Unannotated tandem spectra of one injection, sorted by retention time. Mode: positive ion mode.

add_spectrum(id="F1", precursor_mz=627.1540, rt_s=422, data=[(129.075, 22), (215.052, 29), (215.130, 19), (229.047, 96), (229.058, 35), (269.084, 100), (321.118, 18), (331.953, 25), (376.227, 19), (411.200, 34), (413.110, 31), (435.096, 34), (436.122, 33), (453.106, 30), (459.211, 25), (461.136, 25), (532.774, 24), (609.151, 22)])

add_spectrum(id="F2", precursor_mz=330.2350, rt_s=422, data=[(74.061, 3), (116.071, 100), (117.074, 3), (270.243, 85), (271.247, 11)])

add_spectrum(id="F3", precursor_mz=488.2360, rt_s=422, data=[(147.037, 68), (149.027, 67), (205.108, 57), (205.961, 43), (207.063, 79), (207.081, 100), (227.106, 43), (265.099, 48), (265.113, 36), (305.147, 41), (337.138, 40), (338.202, 46), (341.168, 41), (365.110, 52), (375.194, 46), (389.174, 51), (417.156, 44), (448.135, 64)])

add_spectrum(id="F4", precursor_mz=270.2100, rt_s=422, data=[(73.026, 3), (74.060, 6), (83.080, 3), (95.083, 6), (95.089, 4), (96.082, 4), (100.114, 13), (105.038, 5), (110.099, 8), (116.073, 100), (124.109, 3), (138.096, 14), (199.068, 4), (227.161, 4), (228.138, 3), (252.175, 16), (252.186, 7), (253.170, 5)])

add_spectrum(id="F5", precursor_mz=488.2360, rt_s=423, data=[(99.043, 54), (114.092, 29), (133.083, 22), (149.026, 44), (153.118, 20), (154.132, 37), (189.052, 29), (207.070, 100), (259.182, 39), (263.118, 22), (265.112, 21), (378.324, 23), (385.156, 24), (390.029, 52), (416.304, 41), (429.272, 23), (444.236, 21), (447.200, 29)])

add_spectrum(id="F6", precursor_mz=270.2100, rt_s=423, data=[(69.072, 4), (74.060, 8), (74.066, 10), (83.087, 5), (93.069, 5), (95.085, 5), (100.111, 4), (116.071, 100), (117.084, 3), (135.117, 5), (138.096, 6), (139.076, 6), (171.095, 3), (209.128, 3), (223.789, 3), (252.177, 20), (252.191, 4), (253.247, 3)])

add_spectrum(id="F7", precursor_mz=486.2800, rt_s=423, data=[(110.098, 8), (138.092, 100), (139.077, 13), (152.106, 17), (156.103, 14), (157.095, 7), (213.109, 22), (217.105, 5), (224.162, 13), (238.179, 50), (238.195, 15), (239.188, 9), (287.108, 5), (298.062, 7), (312.224, 6), (315.112, 6), (419.243, 7), (468.296, 7)])

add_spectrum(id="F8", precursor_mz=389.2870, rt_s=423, data=[(161.135, 10), (179.160, 7), (202.208, 10), (207.153, 51), (225.162, 30), (251.129, 13), (253.143, 14), (263.149, 19), (289.225, 8), (302.765, 8), (306.101, 7), (307.238, 100), (308.251, 9), (330.207, 9), (349.201, 17), (353.166, 6), (371.200, 9), (373.912, 7)])

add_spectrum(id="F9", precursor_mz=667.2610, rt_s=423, data=[(81.034, 35), (89.066, 69), (209.105, 57), (235.912, 43), (243.156, 73), (362.042, 39), (421.262, 42), (453.259, 56), (531.759, 61), (547.052, 35), (556.361, 47), (574.852, 36), (620.367, 55), (623.287, 100), (633.378, 35), (639.584, 43), (649.298, 60), (654.020, 86)])

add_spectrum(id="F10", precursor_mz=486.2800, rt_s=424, data=[(100.114, 5), (125.061, 7), (138.092, 100), (139.074, 7), (152.106, 7), (156.103, 27), (157.089, 5), (213.114, 25), (217.116, 7), (231.125, 9), (238.180, 30), (238.194, 9), (239.185, 11), (252.203, 10), (351.167, 10), (368.224, 5), (426.182, 8), (468.304, 8)])

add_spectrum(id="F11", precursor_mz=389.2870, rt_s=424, data=[(207.063, 16), (207.158, 69), (225.163, 73), (226.161, 21), (226.174, 48), (235.139, 20), (253.141, 30), (256.266, 21), (257.197, 27), (272.092, 21), (289.173, 26), (290.144, 20), (302.182, 18), (307.118, 20), (307.235, 100), (307.252, 36), (308.176, 17), (346.213, 27)])

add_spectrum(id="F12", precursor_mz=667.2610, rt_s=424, data=[(149.017, 47), (266.214, 65), (296.144, 65), (318.194, 88), (322.107, 67), (365.072, 47), (371.254, 100), (408.243, 47), (416.161, 71), (434.237, 47), (445.266, 51), (516.758, 49), (519.664, 71), (546.435, 57), (587.256, 47), (606.343, 53), (626.245, 86), (654.886, 59)])

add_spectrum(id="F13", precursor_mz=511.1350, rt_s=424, data=[(149.022, 2), (189.055, 1), (207.066, 13), (229.052, 1), (247.060, 1), (265.108, 100), (266.113, 10), (490.730, 2)])

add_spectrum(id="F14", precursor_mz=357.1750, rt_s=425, data=[(135.080, 26), (145.108, 68), (153.050, 31), (192.106, 38), (223.027, 45), (231.121, 31), (237.086, 36), (237.150, 36), (240.146, 28), (272.200, 37), (276.206, 27), (276.218, 26), (313.213, 49), (313.224, 38), (316.194, 28), (317.182, 100), (339.216, 29), (339.231, 40)])

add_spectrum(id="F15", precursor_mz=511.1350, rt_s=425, data=[(149.024, 3), (189.054, 1), (189.063, 2), (207.067, 18), (265.108, 100), (266.113, 9)])

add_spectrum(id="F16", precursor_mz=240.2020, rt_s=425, data=[(67.054, 15), (71.085, 30), (81.067, 25), (81.074, 16), (83.091, 20), (85.103, 16), (95.085, 100), (95.094, 30), (109.100, 85), (109.108, 35), (110.109, 21), (123.115, 23), (126.068, 14), (158.030, 17), (183.173, 45), (184.117, 16), (193.117, 27), (210.131, 21)])

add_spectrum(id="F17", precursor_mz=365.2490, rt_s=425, data=[(126.051, 40), (127.062, 12), (131.097, 9), (183.178, 9), (190.134, 11), (192.117, 10), (221.122, 11), (240.229, 58), (240.242, 35), (241.240, 34), (262.219, 67), (265.111, 11), (305.216, 10), (307.271, 100), (307.292, 27), (308.278, 12), (329.220, 22), (365.248, 12)])

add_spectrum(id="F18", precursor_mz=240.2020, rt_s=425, data=[(58.071, 11), (67.056, 16), (71.089, 24), (81.070, 24), (83.087, 17), (91.997, 13), (95.087, 100), (95.094, 31), (109.102, 61), (123.117, 13), (143.084, 13), (165.168, 13), (168.083, 21), (182.097, 16), (183.110, 14), (183.167, 14), (183.174, 32), (183.182, 33)])

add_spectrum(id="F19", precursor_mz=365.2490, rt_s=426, data=[(127.019, 15), (179.068, 10), (240.234, 82), (241.240, 18), (250.125, 10), (262.209, 29), (262.227, 34), (277.155, 12), (303.200, 20), (307.273, 100), (308.276, 13), (308.289, 13), (319.286, 13), (324.158, 11), (324.171, 13), (325.126, 18), (329.220, 14), (338.186, 16)])

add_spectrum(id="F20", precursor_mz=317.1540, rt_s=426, data=[(107.074, 28), (119.084, 24), (164.102, 25), (170.099, 32), (190.159, 37), (190.169, 39), (202.168, 30), (204.112, 27), (204.171, 28), (228.186, 43), (229.156, 28), (235.104, 83), (272.207, 26), (277.166, 25), (299.262, 68), (300.244, 100), (300.270, 65), (302.169, 41)])

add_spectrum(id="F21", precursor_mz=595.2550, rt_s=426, data=[(209.076, 23), (209.088, 34), (229.088, 16), (300.837, 23), (316.123, 23), (317.184, 72), (317.238, 50), (360.148, 23), (386.042, 20), (404.306, 17), (407.155, 22), (409.190, 88), (435.207, 100), (449.274, 18), (531.257, 18), (555.170, 32), (555.226, 18), (564.318, 19)])

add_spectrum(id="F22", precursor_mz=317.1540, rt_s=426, data=[(83.088, 38), (134.094, 25), (162.094, 28), (165.070, 26), (170.046, 30), (187.110, 25), (195.068, 25), (195.081, 30), (195.091, 61), (202.167, 28), (212.065, 33), (218.104, 24), (235.115, 100), (236.166, 30), (243.106, 53), (299.167, 36), (299.177, 72), (299.251, 31)])

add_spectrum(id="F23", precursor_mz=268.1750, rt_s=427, data=[(77.043, 49), (94.076, 38), (131.020, 63), (131.094, 42), (145.061, 39), (185.128, 39), (186.131, 46), (186.187, 72), (197.071, 62), (198.117, 53), (198.125, 45), (210.126, 57), (223.135, 78), (226.227, 43), (227.160, 44), (238.164, 56), (250.167, 39), (253.183, 100)])

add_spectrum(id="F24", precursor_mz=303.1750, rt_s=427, data=[(95.023, 42), (95.088, 40), (112.112, 100), (140.112, 33), (151.095, 44), (157.098, 49), (172.117, 44), (186.128, 63), (197.057, 69), (202.885, 39), (243.105, 42), (245.215, 40), (257.180, 40), (258.103, 55), (259.053, 57), (286.204, 77), (286.255, 100), (295.109, 37)])

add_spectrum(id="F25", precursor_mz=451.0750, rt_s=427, data=[(127.081, 6), (149.020, 27), (149.027, 52), (171.005, 20), (171.019, 8), (187.155, 5), (205.048, 6), (207.066, 100), (212.137, 5), (229.046, 100), (230.067, 6), (263.094, 13), (281.200, 5), (294.089, 7), (323.828, 7), (366.175, 5), (389.159, 9), (434.160, 6)])

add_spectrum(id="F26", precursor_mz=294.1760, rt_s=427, data=[(93.078, 49), (107.088, 17), (109.056, 17), (114.970, 15), (129.074, 13), (131.087, 17), (133.098, 19), (137.058, 100), (137.066, 50), (149.021, 16), (151.111, 19), (175.115, 25), (177.075, 14), (177.171, 14), (197.072, 16), (253.117, 16), (276.179, 18), (277.176, 35)])

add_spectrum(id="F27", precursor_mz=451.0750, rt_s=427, data=[(69.072, 4), (98.026, 6), (149.022, 39), (149.030, 24), (171.006, 23), (183.066, 4), (184.138, 3), (205.048, 5), (207.066, 75), (208.082, 4), (211.168, 4), (229.047, 100), (230.044, 4), (263.094, 16), (263.148, 5), (335.222, 5), (349.169, 4), (398.169, 4)])

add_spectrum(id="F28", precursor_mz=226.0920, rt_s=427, data=[(72.093, 8), (82.079, 12), (84.966, 7), (91.050, 47), (91.055, 100), (91.061, 74), (98.964, 26), (99.968, 13), (100.074, 12), (100.970, 7), (135.112, 10), (141.074, 7), (157.103, 7), (177.164, 7), (179.089, 18), (181.073, 7), (182.099, 9), (212.094, 11)])

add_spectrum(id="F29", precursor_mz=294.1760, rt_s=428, data=[(81.070, 27), (83.051, 17), (91.060, 17), (105.074, 15), (109.098, 12), (111.020, 15), (117.071, 11), (119.084, 12), (125.073, 13), (137.064, 100), (145.101, 22), (147.084, 14), (147.127, 15), (161.092, 11), (171.117, 11), (181.097, 15), (209.132, 15), (279.250, 12)])

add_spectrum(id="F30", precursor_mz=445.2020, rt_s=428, data=[(149.024, 99), (189.055, 23), (205.050, 32), (205.061, 14), (207.064, 100), (207.072, 40), (229.105, 10), (263.091, 27), (263.103, 12), (273.170, 25), (297.043, 35), (311.064, 12), (345.189, 99), (345.204, 52), (353.069, 36), (355.085, 25), (362.995, 14), (445.203, 23)])

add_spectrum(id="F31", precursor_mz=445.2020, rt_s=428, data=[(149.022, 33), (157.075, 6), (207.065, 31), (208.079, 7), (229.107, 8), (263.097, 13), (273.171, 13), (281.193, 7), (297.036, 16), (311.059, 9), (345.190, 100), (346.187, 6), (353.067, 25), (355.088, 15), (363.135, 6), (405.158, 8), (411.108, 7), (428.263, 7)])

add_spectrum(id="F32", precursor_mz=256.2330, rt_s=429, data=[(70.064, 56), (88.074, 100), (88.080, 79), (102.087, 53), (102.093, 96), (114.097, 92), (131.060, 43), (155.088, 65), (159.094, 52), (199.137, 60), (209.133, 48), (212.145, 53), (214.169, 48), (215.085, 60), (224.063, 50), (224.074, 62), (226.170, 46), (238.163, 48)])

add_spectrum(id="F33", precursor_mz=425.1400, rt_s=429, data=[(80.060, 29), (205.108, 33), (209.141, 33), (211.093, 30), (244.047, 23), (272.097, 29), (279.170, 29), (342.127, 25), (351.156, 29), (353.244, 27), (367.124, 23), (371.295, 26), (377.721, 22), (384.104, 27), (385.143, 100), (385.179, 29), (385.223, 19), (408.254, 18)])

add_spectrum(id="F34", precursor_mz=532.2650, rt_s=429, data=[(102.089, 43), (108.094, 54), (158.081, 70), (211.085, 47), (243.116, 37), (254.129, 37), (318.218, 47), (363.132, 57), (368.826, 43), (369.122, 39), (402.135, 46), (405.173, 43), (466.261, 41), (491.204, 100), (497.893, 57), (511.240, 45), (515.326, 39), (524.681, 36)])

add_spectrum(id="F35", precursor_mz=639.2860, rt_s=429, data=[(89.057, 13), (121.113, 15), (124.075, 16), (133.082, 15), (225.083, 33), (227.129, 25), (303.260, 16), (308.095, 14), (329.115, 14), (355.981, 25), (415.189, 13), (423.006, 18), (436.235, 15), (437.213, 100), (451.192, 48), (514.237, 14), (546.607, 20), (622.281, 18)])

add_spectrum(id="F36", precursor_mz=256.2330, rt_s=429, data=[(70.066, 39), (88.073, 45), (88.082, 47), (102.095, 57), (128.145, 42), (129.053, 35), (130.986, 31), (159.122, 27), (170.104, 30), (196.117, 45), (198.127, 36), (199.141, 39), (213.148, 44), (214.090, 40), (216.089, 51), (228.134, 33), (238.152, 42), (238.164, 100)])

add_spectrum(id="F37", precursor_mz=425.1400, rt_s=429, data=[(83.093, 25), (133.088, 21), (154.086, 16), (170.108, 32), (200.058, 21), (244.069, 16), (247.147, 23), (260.835, 15), (313.180, 15), (336.139, 17), (337.204, 17), (344.175, 25), (352.182, 17), (376.197, 18), (385.139, 60), (385.156, 100), (385.193, 25), (385.208, 26)])

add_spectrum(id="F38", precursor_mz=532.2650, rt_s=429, data=[(89.064, 7), (104.104, 9), (133.086, 23), (180.088, 10), (273.178, 7), (275.167, 21), (279.153, 9), (292.132, 8), (341.187, 9), (349.174, 8), (355.231, 8), (368.700, 8), (369.135, 10), (403.737, 8), (420.207, 7), (475.258, 8), (498.298, 9), (532.270, 100)])

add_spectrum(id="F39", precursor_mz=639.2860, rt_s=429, data=[(163.083, 16), (189.089, 17), (211.090, 22), (228.146, 22), (264.174, 13), (301.092, 20), (343.141, 15), (347.072, 20), (359.050, 20), (373.209, 16), (385.443, 23), (437.188, 20), (437.216, 100), (438.205, 17), (451.195, 68), (490.862, 15), (577.174, 20), (603.336, 15)])

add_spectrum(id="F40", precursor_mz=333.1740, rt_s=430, data=[(109.109, 35), (113.104, 35), (159.086, 62), (187.111, 37), (199.153, 53), (204.988, 36), (206.092, 42), (217.114, 75), (231.151, 48), (241.124, 37), (241.196, 88), (247.094, 100), (248.142, 51), (251.147, 40), (264.999, 70), (298.247, 82), (308.121, 36), (316.215, 48)])

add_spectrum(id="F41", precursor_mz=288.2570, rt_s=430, data=[(70.066, 8), (85.103, 17), (88.078, 84), (106.088, 100), (131.058, 7), (132.050, 8), (133.029, 5), (142.077, 6), (206.193, 7), (230.112, 6), (230.181, 5), (242.254, 7), (260.143, 6), (260.152, 6), (265.155, 8), (270.132, 7), (271.161, 5), (288.259, 8)])

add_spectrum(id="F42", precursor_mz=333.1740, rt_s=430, data=[(96.045, 46), (125.096, 50), (131.088, 74), (135.085, 68), (141.002, 82), (155.086, 81), (165.085, 50), (169.094, 79), (182.118, 57), (185.137, 100), (206.098, 60), (215.145, 46), (251.094, 57), (251.163, 90), (272.221, 69), (300.147, 47), (305.184, 75), (315.246, 67)])

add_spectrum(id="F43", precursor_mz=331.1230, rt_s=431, data=[(110.027, 21), (117.074, 44), (133.093, 25), (159.089, 31), (160.076, 20), (167.125, 21), (180.141, 32), (189.058, 100), (192.177, 36), (204.981, 30), (211.119, 27), (215.065, 29), (245.184, 21), (250.017, 27), (268.215, 32), (269.187, 25), (296.222, 32), (313.275, 97)])

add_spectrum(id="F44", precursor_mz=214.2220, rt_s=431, data=[(57.069, 64), (57.072, 100), (71.085, 49), (78.045, 58), (82.982, 58), (90.903, 77), (90.909, 77), (91.052, 47), (105.069, 65), (132.995, 84), (134.002, 56), (152.066, 49), (154.071, 58), (158.087, 86), (176.138, 68), (187.034, 89), (188.077, 49), (199.115, 49)])

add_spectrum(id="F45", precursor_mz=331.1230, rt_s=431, data=[(81.072, 100), (91.051, 22), (121.108, 22), (133.101, 68), (135.088, 27), (141.097, 31), (145.103, 32), (152.143, 25), (190.092, 43), (190.879, 42), (203.085, 22), (223.141, 27), (239.098, 23), (243.139, 34), (249.203, 51), (285.181, 27), (290.214, 33), (296.175, 45)])

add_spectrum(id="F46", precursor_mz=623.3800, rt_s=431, data=[(109.065, 49), (207.067, 62), (213.125, 55), (249.105, 45), (304.762, 48), (311.120, 90), (355.684, 48), (357.209, 49), (425.176, 43), (435.213, 100), (439.210, 55), (439.242, 46), (460.021, 49), (523.130, 74), (530.301, 59), (570.320, 61), (577.331, 45), (578.842, 64)])

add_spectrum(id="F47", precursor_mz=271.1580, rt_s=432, data=[(82.023, 39), (100.080, 41), (112.118, 99), (131.085, 64), (145.102, 76), (161.066, 38), (170.098, 97), (172.082, 69), (189.160, 44), (197.122, 50), (223.142, 51), (226.163, 52), (238.150, 70), (242.086, 46), (249.111, 44), (254.187, 42), (254.199, 100), (254.248, 53)])

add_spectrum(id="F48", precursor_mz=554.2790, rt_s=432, data=[(86.048, 60), (87.044, 43), (99.044, 100), (112.088, 39), (177.125, 34), (207.065, 48), (215.260, 67), (229.052, 43), (312.247, 35), (331.122, 32), (454.703, 29), (462.246, 29), (472.968, 71), (519.204, 33), (536.214, 40), (536.264, 29), (537.258, 40), (538.331, 43)])

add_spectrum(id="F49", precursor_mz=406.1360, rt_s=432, data=[(142.127, 26), (149.020, 33), (161.130, 24), (207.070, 32), (219.106, 23), (229.050, 100), (239.058, 28), (243.073, 28), (260.127, 24), (264.169, 34), (279.147, 27), (314.212, 28), (324.248, 23), (325.060, 41), (342.221, 23), (365.179, 27), (366.197, 26), (375.209, 26)])

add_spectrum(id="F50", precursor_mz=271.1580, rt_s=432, data=[(100.074, 69), (138.065, 48), (145.039, 57), (158.095, 65), (164.151, 74), (170.093, 54), (170.105, 82), (173.868, 100), (183.119, 46), (198.132, 59), (217.992, 43), (225.102, 83), (226.132, 93), (244.169, 55), (245.940, 39), (254.156, 78), (254.187, 93), (254.248, 94)])

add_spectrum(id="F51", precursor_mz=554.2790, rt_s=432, data=[(99.047, 48), (133.083, 48), (161.089, 100), (206.039, 92), (211.102, 48), (230.045, 65), (234.155, 56), (265.091, 56), (267.151, 90), (285.157, 58), (292.161, 53), (331.097, 56), (355.155, 53), (358.148, 69), (431.235, 90), (439.185, 60), (483.269, 53), (518.298, 98)])

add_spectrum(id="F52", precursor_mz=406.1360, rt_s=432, data=[(100.116, 63), (169.058, 49), (205.096, 45), (205.128, 58), (209.082, 49), (241.116, 69), (263.096, 47), (263.231, 100), (264.128, 78), (276.059, 46), (290.105, 50), (304.122, 76), (325.148, 41), (335.195, 46), (342.952, 100), (343.209, 59), (349.128, 49), (388.349, 66)])

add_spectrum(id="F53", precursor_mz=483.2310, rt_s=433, data=[(81.075, 37), (199.132, 38), (200.145, 53), (202.117, 36), (211.091, 41), (224.146, 61), (229.128, 33), (239.101, 34), (239.124, 41), (254.125, 33), (262.024, 51), (295.150, 54), (356.183, 55), (373.030, 33), (383.212, 45), (384.238, 34), (439.130, 48), (442.260, 100)])

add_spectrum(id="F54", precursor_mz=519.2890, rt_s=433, data=[(100.117, 28), (181.127, 53), (222.163, 26), (233.122, 30), (265.113, 57), (287.151, 100), (293.084, 32), (319.105, 35), (333.173, 28), (339.248, 30), (378.195, 43), (415.211, 40), (447.295, 66), (447.311, 60), (473.039, 28), (474.278, 27), (478.148, 36), (509.457, 29)])

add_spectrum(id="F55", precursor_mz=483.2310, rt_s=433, data=[(155.117, 35), (161.037, 50), (201.089, 85), (211.098, 74), (211.144, 63), (239.116, 51), (239.133, 43), (249.042, 43), (260.068, 49), (267.128, 61), (286.079, 40), (295.150, 100), (309.133, 46), (331.152, 46), (337.184, 88), (375.138, 38), (442.254, 53), (445.282, 76)])

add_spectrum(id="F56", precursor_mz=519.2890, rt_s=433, data=[(136.077, 32), (266.213, 47), (301.218, 70), (321.140, 32), (323.148, 49), (331.192, 39), (347.215, 57), (366.155, 30), (369.128, 35), (387.252, 32), (409.174, 52), (420.306, 35), (429.289, 33), (447.284, 75), (447.297, 86), (447.314, 32), (455.209, 100), (476.192, 65)])

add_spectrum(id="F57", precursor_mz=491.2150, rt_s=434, data=[(150.030, 41), (179.109, 31), (181.056, 100), (206.843, 46), (207.073, 46), (214.263, 65), (241.101, 95), (258.157, 28), (263.998, 27), (290.179, 29), (327.071, 29), (349.124, 46), (353.089, 34), (381.974, 29), (392.758, 31), (448.193, 32), (453.129, 38), (465.123, 28)])

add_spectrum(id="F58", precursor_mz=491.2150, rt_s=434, data=[(151.007, 43), (162.139, 28), (181.052, 37), (243.087, 42), (245.073, 46), (323.164, 32), (333.164, 59), (333.180, 60), (340.213, 28), (343.162, 32), (352.143, 34), (368.141, 77), (375.745, 38), (421.245, 33), (435.183, 100), (436.181, 68), (451.204, 41), (473.315, 39)])

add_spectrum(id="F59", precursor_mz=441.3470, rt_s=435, data=[(95.086, 68), (109.100, 31), (121.102, 38), (133.102, 47), (135.119, 42), (147.118, 43), (149.133, 44), (161.134, 44), (163.153, 37), (177.165, 37), (189.161, 36), (201.165, 42), (203.179, 58), (215.178, 39), (229.197, 37), (257.226, 48), (423.364, 100), (424.364, 32)])

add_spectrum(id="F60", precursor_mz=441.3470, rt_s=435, data=[(95.087, 75), (107.086, 61), (109.102, 51), (119.087, 51), (121.100, 69), (123.117, 38), (133.104, 58), (135.116, 43), (135.124, 33), (149.131, 59), (161.130, 46), (175.147, 41), (189.165, 47), (203.178, 87), (215.180, 42), (229.195, 96), (269.231, 37), (423.365, 100)])

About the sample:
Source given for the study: cover crops
Preparation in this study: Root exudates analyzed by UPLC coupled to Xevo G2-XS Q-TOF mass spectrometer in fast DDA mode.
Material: root exudate
Title: CoverCrop RootExudates LCMS/MS DDA
Tags: cover crops
